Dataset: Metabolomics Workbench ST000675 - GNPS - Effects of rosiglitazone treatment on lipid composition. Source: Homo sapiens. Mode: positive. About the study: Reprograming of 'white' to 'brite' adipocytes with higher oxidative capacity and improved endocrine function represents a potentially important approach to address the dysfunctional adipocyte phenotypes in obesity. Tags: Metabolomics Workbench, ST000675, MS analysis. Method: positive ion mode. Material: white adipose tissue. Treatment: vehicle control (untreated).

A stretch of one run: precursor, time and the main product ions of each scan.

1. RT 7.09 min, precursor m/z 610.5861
mz,intensity
575.4947,100
610.5826,28
338.2771,28
312.2617,26
593.5059,23
339.2809,22
313.2647,16
311.2584,15
337.2737,13
59.0637,8
574.4910,3
573.4912,2
264.2408,2
534.5258,1
263.2364,1

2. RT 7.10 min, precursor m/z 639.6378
mz,intensity
639.6389,100
622.3120,60
88.1135,40
534.5258,29
510.1908,12
264.2665,8
566.2576,8
552.5303,7
516.5062,5
509.1667,4
509.1862,3
566.2224,3
552.5532,2
335.1765,2
622.4141,2
622.3796,2
282.2775,1
621.5536,1

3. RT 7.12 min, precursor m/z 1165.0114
mz,intensity
574.5159,100
613.4790,76
1165.0078,61

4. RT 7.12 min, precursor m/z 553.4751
mz,intensity
535.5277,100
265.2718,43
264.2682,36
517.5197,10
534.5271,6
282.2788,6
283.2824,5
505.5161,3
252.2693,3
253.2708,3
516.4974,2
270.2819,1

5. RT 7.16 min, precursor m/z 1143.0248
mz,intensity
534.5243,100
552.5394,70
752.5237,12
774.5510,9
309.2788,8
264.2670,8
1143.0253,5
752.5475,5
361.2704,3
752.5974,3
743.5373,3
392.2914,2

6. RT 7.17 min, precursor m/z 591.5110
mz,intensity
573.4883,100
313.2742,82
335.2567,67
261.2196,36
317.2452,12
243.2096,7
311.2639,6
239.2313,6
243.2189,5
135.1180,5
499.4524,4
123.1205,4
517.4411,4
81.0708,3
95.0872,3
149.1339,3
161.1336,3
215.1785,3

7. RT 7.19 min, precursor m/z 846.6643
mz,intensity
788.6174,100
846.6571,63
184.0727,15
661.6113,9
575.5012,6
549.4881,5
547.4666,4
705.5798,3
811.6405,2
829.6540,2
467.3725,2
573.4995,2
660.6115,2
659.6036,2
660.5856,1
605.5350,1
559.4573,1
399.2375,1

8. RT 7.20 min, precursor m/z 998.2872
mz,intensity
998.2833,100
371.1022,17
355.0700,16
429.0891,13
445.1182,12
503.1076,8
963.2645,7
281.0532,6
341.0197,5
519.1375,4
267.0031,3
963.2283,2
297.0861,2
355.0917,1
593.1550,1
221.0829,1
309.2788,1
307.2641,1

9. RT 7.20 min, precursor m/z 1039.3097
mz,intensity
1039.3206,100
59.0634,7
309.2676,1

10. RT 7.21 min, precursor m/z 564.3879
mz,intensity
415.3564,100
564.3896,88
151.0751,30
205.1223,11
191.1054,10
177.0903,9
416.3629,6
219.1370,4
387.3232,3
397.3528,2
165.0916,2
189.1267,2
175.1107,1
291.2260,1
305.2437,1
149.0995,1

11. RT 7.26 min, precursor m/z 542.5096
mz,intensity
524.4725,100
286.2473,27
314.2780,26
285.2428,23
313.2757,22
507.3279,2
95.0883,2
257.2462,2
225.0100,2
239.2405,1
211.2015,1
71.0876,1
81.0694,1

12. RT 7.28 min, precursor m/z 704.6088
mz,intensity
563.5269,100
184.0734,65
88.1152,55
704.6112,46
340.3104,35
365.2595,25
341.2888,18
339.3010,13
164.1238,12
88.0796,9
313.2699,8
606.5306,6
100.1161,5
327.2838,4

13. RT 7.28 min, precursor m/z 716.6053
mz,intensity
339.2903,100
378.2778,51
575.5397,31
353.3072,6
280.3012,4
325.2740,4
293.2820,3
392.2956,3
601.5154,3
698.5447,2
462.2878,2
364.2635,2
698.5821,2
265.2514,1
327.2891,1
135.1165,1
462.3054,1
149.1301,1

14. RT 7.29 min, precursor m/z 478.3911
mz,intensity
88.1144,100
461.2966,52
337.2708,22
436.2465,4
133.0998,4

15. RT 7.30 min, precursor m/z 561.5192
mz,intensity
526.4798,100
315.2786,23
287.2483,21
316.2836,16
286.2465,16
314.2774,16
285.2417,10
288.2514,10
524.4818,8
544.4894,7
313.2752,6
525.4843,5
95.0858,1

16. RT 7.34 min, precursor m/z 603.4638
mz,intensity
603.4628,100
589.4868,18
521.4530,12

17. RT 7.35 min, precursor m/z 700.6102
mz,intensity
409.3285,100
411.3454,89
337.2677,74
577.5231,73
700.6140,59
549.4824,51
665.5819,48
383.3140,33
426.3270,30
595.5250,26
683.5562,24
559.5136,24
313.2899,23
439.3879,22
364.2519,22
683.5914,21
602.5281,14
594.5242,14

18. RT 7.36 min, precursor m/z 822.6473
mz,intensity
184.0740,100
681.5844,84
549.4818,12
787.6495,9
463.3412,9
577.5181,8
804.6812,7
531.3674,4
523.3671,4
125.0001,4

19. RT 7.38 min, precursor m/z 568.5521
mz,intensity
550.4918,100
314.2762,38
313.2737,28
311.2574,23
312.2607,21
550.5457,7
265.2739,3
285.2427,2
340.2929,2
286.2454,2
264.2682,2
238.2263,1
532.5389,1
339.2892,1
239.2366,1
220.2132,1
219.2097,1
266.2715,1

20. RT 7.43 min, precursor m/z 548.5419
mz,intensity
548.5341,100
264.2699,35
236.2374,33
530.5336,17
531.2764,17
254.2460,8
419.3457,7
546.7696,6
531.4390,6
530.5504,5
266.2840,3
236.2576,3
224.2450,2
208.2030,2
88.1100,1

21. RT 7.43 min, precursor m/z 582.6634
mz,intensity
547.4646,100
311.2562,72
337.2728,23
285.2390,22
565.4825,12
549.4983,12
339.2919,11
565.5331,10
337.3008,6
313.2846,6
547.4349,6
95.0877,5
165.0835,4
283.2744,4
547.5124,4
135.1185,4
515.4883,4
313.2699,3

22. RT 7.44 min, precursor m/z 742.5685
mz,intensity
742.5728,100
337.2742,22
406.3049,13
627.5251,11
601.5508,9
365.3079,7
601.5136,6
378.2801,5
551.4933,4
579.5294,4
339.2971,4
351.2879,4
549.4826,4
724.6017,4
339.2819,3
523.4628,2
353.3067,2
468.3584,2

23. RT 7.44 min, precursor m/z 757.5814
mz,intensity
757.5887,100
484.3683,67
722.5960,59
483.3695,53
616.5751,48
552.5085,45
227.1275,25
551.5095,17
228.1268,11
365.2987,9
364.2936,8
484.3984,5
739.5367,4
394.2994,4
616.6079,4
552.5392,4
455.3343,3
366.3114,3

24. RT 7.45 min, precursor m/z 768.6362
mz,intensity
768.6251,100
577.5209,35
495.3685,34
733.5918,28
627.5291,27
579.5365,24
469.3480,17
362.2815,17
477.3606,15
213.1118,12
521.4594,7
751.5905,7
653.5504,6
184.0746,6
313.2766,6
407.3129,5
627.5607,5
565.5012,5

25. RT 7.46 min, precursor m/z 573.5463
mz,intensity
538.4891,100
314.2775,26
300.2616,25
299.2577,25
313.2745,22
556.5042,7
328.2920,6
285.2427,5
286.2489,4
327.2914,4
537.4916,3
123.1213,2
244.2329,2
556.4145,1
71.0873,1

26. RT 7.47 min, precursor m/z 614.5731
mz,intensity
579.5148,100
341.2955,19
340.2907,18
314.2704,15
313.2643,15
597.5205,13
339.2843,13
315.2790,13
342.2995,12
316.2845,11
578.5167,7
338.2763,6
343.2998,6
312.2651,6
317.2847,5
577.5198,4
579.3770,3
337.2742,3

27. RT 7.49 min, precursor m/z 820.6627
mz,intensity
820.6639,100
547.4010,37
575.5070,31
635.5806,26
785.6234,18
547.4733,13
523.4004,12
785.6464,12
803.6345,11
577.5179,9
503.3686,9
211.1342,9
521.3859,9
635.5977,9
523.4866,8
634.5791,7
529.3852,6
521.4344,6

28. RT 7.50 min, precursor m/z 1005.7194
mz,intensity
1005.7261,100
615.4946,59
413.2644,18
309.2792,13
227.1965,3
709.5682,3
997.2033,1
664.4747,1
952.7187,1
997.2297,1
689.4466,1
227.2072,1
353.3078,1
617.5339,1
595.4286,1
343.2597,1

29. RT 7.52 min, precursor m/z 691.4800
mz,intensity
691.4884,100
319.1960,47
631.4560,35
631.4798,17
375.2144,12
663.4366,11
551.3250,10
576.5070,9
495.2685,9
295.1981,6
607.3925,3
375.2370,2
377.2478,1

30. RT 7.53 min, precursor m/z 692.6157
mz,intensity
692.6174,100
100.1126,37
577.5209,28
632.4615,23
320.1955,12
319.1927,11
375.2185,6
376.2205,4
320.2090,4
294.1805,3
83.0884,3
394.2407,2
356.2470,2
339.2848,1
322.2117,1
631.4622,1

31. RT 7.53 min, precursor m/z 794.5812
mz,intensity
794.5920,100
132.1389,44
759.6134,15
521.4565,11
495.3636,8
521.3828,7
575.5044,4
577.5173,4
603.5318,4
735.5746,3
265.2596,3
461.3331,2
495.3867,2
611.6401,2
608.5583,2
86.0974,2
619.5419,2
581.6066,2

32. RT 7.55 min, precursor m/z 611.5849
mz,intensity
576.5060,100
313.2746,43
314.2783,43
338.2784,41
337.2748,35
594.5183,9
340.2941,4
264.2414,4
312.2634,4
575.5046,3
339.2909,3
263.2372,3
311.2594,3
245.2269,2
246.2304,2
239.2369,1
240.2412,1

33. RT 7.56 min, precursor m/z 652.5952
mz,intensity
59.0630,100
575.4998,87
354.2740,59
355.2758,57
380.2872,56
547.4709,42
381.2922,35
408.3162,30
379.2859,30
635.5110,27
353.2759,23
547.4510,23
409.3166,15
263.2362,12
262.2214,12
617.4888,12
519.4274,11
383.3093,11

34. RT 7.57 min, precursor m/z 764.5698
mz,intensity
579.5338,100
663.4462,8
729.6322,4
729.5679,4
102.1278,3
493.3697,3
340.2864,3
547.4686,3
747.5877,2
549.4788,2
491.3684,2
491.3434,2
253.2483,2
467.3454,2
465.3177,2
184.0754,1
327.2925,1
547.4543,1

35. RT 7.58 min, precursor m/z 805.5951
mz,intensity
805.5905,100
143.1549,31
385.2749,22
386.2763,16
420.3258,11
606.5526,9
787.6522,8
641.4868,7
620.5790,6
421.3319,5
534.3882,5
532.3771,5
531.3745,5
406.2226,4
788.5060,3
620.5474,2
770.6606,1

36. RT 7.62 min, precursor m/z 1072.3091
mz,intensity
1072.3021,100
355.0687,18
371.1014,13
429.0908,11
445.1202,10
1037.2631,6
341.0173,5
281.0530,5
503.1021,4
519.1393,4
266.9974,3
1037.2986,2
577.1277,1
725.1672,1
221.0837,1
223.0657,1
1021.2026,1
593.1437,1

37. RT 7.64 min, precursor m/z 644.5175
mz,intensity
626.5859,100
644.5199,84
262.2526,41
608.5787,15
250.2516,4
280.2680,4
627.5327,2
361.2629,2
264.2719,2
609.5170,2
596.5798,2
359.2733,2
280.2582,1
340.3064,1
641.5071,1
339.2870,1

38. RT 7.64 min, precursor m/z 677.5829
mz,intensity
380.2885,100
59.0636,99
379.2853,86
600.5033,76
660.5267,62
579.5325,23
382.2987,19
381.3016,18
263.2363,13
599.4925,11
264.2433,11
572.4789,9
642.5110,8
245.2230,8
433.3407,8
262.2268,6
572.4630,5
642.5392,5

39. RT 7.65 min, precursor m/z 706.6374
mz,intensity
706.6309,100
88.1134,47
88.0781,4
646.4283,3
184.0807,2
309.2744,2
114.0998,1

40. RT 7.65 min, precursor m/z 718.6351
mz,intensity
718.6320,100
100.1129,30
603.5339,22
658.4799,15
319.1942,8
577.5150,8
327.2879,6
320.2012,5
392.3002,5
184.0724,3
376.2240,2
59.0640,2
701.4990,2
83.0880,2
321.2101,2
701.5436,1
341.3069,1
322.2161,1

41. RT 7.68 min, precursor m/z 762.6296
mz,intensity
465.3589,100
577.5203,100
491.3718,88
573.4842,83
489.3596,36
601.5189,32
184.0737,29
467.3716,22
745.6025,20
463.3116,16
727.5882,11
463.3470,9
517.3870,9
727.5756,8
641.5166,7
682.4546,6
493.3886,5
521.4687,5

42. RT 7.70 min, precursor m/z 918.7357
mz,intensity
918.7325,100
883.7038,16
645.4713,11
589.4807,9
627.4617,9
901.7083,8
605.4773,6
575.4968,6
865.6880,5
611.4665,5
867.7137,5
619.4608,4
591.4963,4
277.2170,3
573.4872,3
601.4525,3
745.6014,3
629.4791,2

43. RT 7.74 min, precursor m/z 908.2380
mz,intensity
908.2402,100
355.0717,22
371.1024,18
445.1233,13
429.0895,11
854.7252,10
281.0525,8
341.0208,7
297.0841,4
503.1103,3
519.1382,3
267.0019,3
576.5019,2
223.0637,2
872.7477,2
521.1151,2
575.4988,2
207.0324,1

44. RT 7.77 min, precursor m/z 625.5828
mz,intensity
590.5215,100
328.2925,16
327.2892,14
338.2776,13
337.2733,11
340.2925,11
326.2760,10
339.2897,9
325.2737,8
608.5308,6
589.5189,2

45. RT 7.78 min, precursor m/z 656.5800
mz,intensity
591.3759,100
309.0477,74
88.1133,60
621.4213,40
281.0152,21
639.4498,19
549.2769,11
252.9802,10
337.0755,10
579.3448,9
639.4130,9
325.0365,9
620.6079,8
609.3864,7
620.5787,7
639.5107,7
638.6245,6
639.2851,6

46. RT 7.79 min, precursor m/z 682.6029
mz,intensity
682.6124,100
665.4631,45
622.4335,16
609.4055,13
384.2094,12
646.6133,12
497.2668,9
310.1705,9
664.6292,7
553.3364,7
74.1016,7
609.3804,7
496.2709,7
664.4509,7
551.5056,6
563.4438,6
114.0905,5
100.1141,5

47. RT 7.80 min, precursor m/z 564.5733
mz,intensity
564.5695,100
546.5599,32
266.2832,21
547.3779,10
298.3102,9
361.1917,5
415.3490,4
547.3354,4
547.4560,4
546.5944,4
284.2933,3
252.2710,2
280.3010,2
547.4989,2
81.0694,1
251.2565,1
73.0299,1

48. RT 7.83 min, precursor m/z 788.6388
mz,intensity
788.6304,100
603.5332,52
491.3745,13
599.5064,11
771.6052,10
489.3564,9
184.0733,8
493.3871,7
517.3765,3
515.3634,2
573.4844,2
753.6007,2
337.2788,1
543.4039,1
602.5363,1
575.4941,1
261.2185,1
250.1101,1

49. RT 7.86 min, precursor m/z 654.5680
mz,intensity
654.5609,100
382.3049,21
383.3071,13
549.4841,11
381.3029,9
355.2784,4
354.2704,4
577.5048,4
548.4721,4
353.2741,3
59.0644,3
521.4358,3
637.3075,3
577.5244,2
339.2928,2
410.3262,2
436.3578,2
637.5278,2

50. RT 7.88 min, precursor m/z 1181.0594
mz,intensity
612.5580,100
577.5189,48
551.5045,46
1181.0624,30
586.5398,27
313.2751,27
339.2904,22
595.5312,13
569.5193,7
309.2804,1

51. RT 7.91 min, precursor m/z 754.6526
mz,intensity
754.6472,100
549.4880,67
465.3956,51
463.3788,29
694.4987,20
481.3851,16
719.6108,15
737.6348,12
467.4110,11
481.3639,11
577.5179,10
737.6041,10
634.4785,9
480.3749,9
313.2732,9
551.4926,8
547.4730,8
283.2569,7

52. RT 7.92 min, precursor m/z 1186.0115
mz,intensity
617.5090,100
591.4944,36
1186.0134,33
682.6690,8
1168.8099,7
1168.8558,3
1168.7601,2
309.2766,2
1177.3157,2
1006.7894,2
664.6584,1
1168.8894,1

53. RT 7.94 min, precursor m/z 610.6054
mz,intensity
575.5042,100
313.2743,58
337.2729,39
339.2899,22
593.5262,16
311.2599,12
577.5235,6
239.2365,6
263.2336,5
331.2817,4
221.0877,4
593.5021,3
575.5478,2
69.0785,2
123.1241,1
219.2138,1
85.1028,1

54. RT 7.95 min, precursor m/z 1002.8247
mz,intensity
577.5217,100
391.2835,84
612.5589,47
1002.8118,43
575.5011,18
985.7361,14
601.5338,13
279.1555,12
149.0227,12
967.7301,11
313.2744,11
949.7194,7
595.5126,7
489.3501,7
667.4318,6
603.5251,6
602.5284,6
601.5051,6

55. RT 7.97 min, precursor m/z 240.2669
mz,intensity
240.2705,100
223.1154,23
127.0859,16
195.1221,11
149.0262,11
198.0785,8
149.0174,5
164.0694,5
69.0699,4
154.0880,4
141.0957,4
139.1260,4
177.0541,4
55.0606,3
85.0382,3
59.0520,2
57.0727,1
164.0815,1

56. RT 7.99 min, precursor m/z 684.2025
mz,intensity
684.2026,100
429.0886,32
341.0172,26
355.0702,13
221.0841,6
281.0505,4
207.0310,4
266.9992,4
400.9859,3
147.0650,2
295.1013,2
324.9879,1
489.0530,1
475.0038,1
73.0494,1
415.0378,1
445.1106,1
563.0837,1

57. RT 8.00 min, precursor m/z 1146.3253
mz,intensity
1146.3232,100
429.0876,18
371.1029,12
355.0671,12
1111.2863,8
445.1144,7
519.1375,6
341.0219,5
281.0487,5
577.1284,3
503.1216,2
503.1055,2
1111.3264,2
297.0758,2
266.9969,1
651.1530,1
1111.2487,1
147.0652,1

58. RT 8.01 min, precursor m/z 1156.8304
mz,intensity
578.5880,100
1156.8268,57
579.5915,50
1139.8204,20
653.6649,12
560.5840,9
309.2800,8
977.7809,6
652.6650,4
266.2811,3
267.2875,3
561.5631,2
1139.7733,2
266.2983,2
312.3354,1
561.5907,1
284.2929,1
1153.1117,1

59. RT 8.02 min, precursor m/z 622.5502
mz,intensity
604.5945,100
604.5426,76
339.2845,51
622.5526,50
338.2783,37
263.2567,30
337.2754,29
262.2545,21
340.2951,18
587.5388,13
264.2601,12
605.5530,11
586.5806,9
603.5945,9
267.2850,4
574.5695,4
342.3076,4
281.2713,3

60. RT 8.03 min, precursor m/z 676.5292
mz,intensity
676.5375,100
659.5316,39
616.1708,35
197.0807,34
327.2871,16
659.4977,8
237.1168,8
641.4923,8
223.1098,6
205.1941,6
353.2495,6
641.5529,5
389.3088,5
263.1293,5
207.1020,4
123.1135,3
231.1005,3
151.0686,3
